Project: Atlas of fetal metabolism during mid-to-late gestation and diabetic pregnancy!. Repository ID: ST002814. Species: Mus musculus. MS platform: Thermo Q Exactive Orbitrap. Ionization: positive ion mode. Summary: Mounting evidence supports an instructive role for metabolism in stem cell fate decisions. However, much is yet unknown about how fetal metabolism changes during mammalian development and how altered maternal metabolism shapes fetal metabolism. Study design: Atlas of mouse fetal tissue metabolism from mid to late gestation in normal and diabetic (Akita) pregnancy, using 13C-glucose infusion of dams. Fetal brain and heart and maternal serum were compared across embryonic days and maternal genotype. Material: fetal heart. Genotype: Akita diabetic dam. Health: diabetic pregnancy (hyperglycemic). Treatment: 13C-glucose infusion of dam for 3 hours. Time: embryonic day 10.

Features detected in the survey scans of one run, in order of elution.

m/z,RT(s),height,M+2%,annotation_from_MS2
184.1384,491,6.3e5,-,
184.1413,491,5.7e5,-,
184.1090,491,5.1e5,-,
184.0903,491,4.9e5,-,
184.0603,491,3.9e5,-,
353.1092,491,3.6e5,-,
184.0539,491,3.5e5,-,
399.1454,494,2.6e6,5,S-adenosyl-L-methionine; C15H22N6O5S [M+H]+
184.1015,494,1.2e6,-,
206.0559,494,1.1e6,-,
118.0617,494,5.9e5,-,
159.0769,494,3.8e5,-,
176.1036,497,2.4e6,-,
162.0766,501,6.9e6,1,
176.0560,501,9.2e5,-,
144.0660,501,4.4e5,-,
134.0453,504,5.3e6,6,
365.1063,507,3.4e5,-,
310.1140,510,7.4e5,17,
245.1139,510,5.4e5,5,
173.0216,510,3.4e5,-,
276.1198,513,2.2e6,4,C10H18N3O6+
205.0827,517,3.7e5,-,
212.0441,520,5.9e6,1,
423.0800,520,5.1e5,-,
608.0904,524,9.1e5,14,
192.0331,524,6.2e5,4,
231.0982,524,3.8e5,-,
217.1553,527,8.4e5,-,C10H21N2O3+
104.0714,527,6.4e5,-,C4H10NO2+
283.0462,537,1.1e6,-,C4H17N2O8P2+
400.1460,537,4.6e5,3,C14H26NO12+
164.0088,537,4.5e5,-,
424.0656,537,3.4e5,-,
142.0269,540,5.3e6,1,
104.1077,540,1.0e6,-,
196.9617,550,3.5e5,-,
104.1077,553,8.4e6,-,C5H14NO [M]+
105.1110,553,4.5e5,-,
416.8614,553,4.1e5,2,
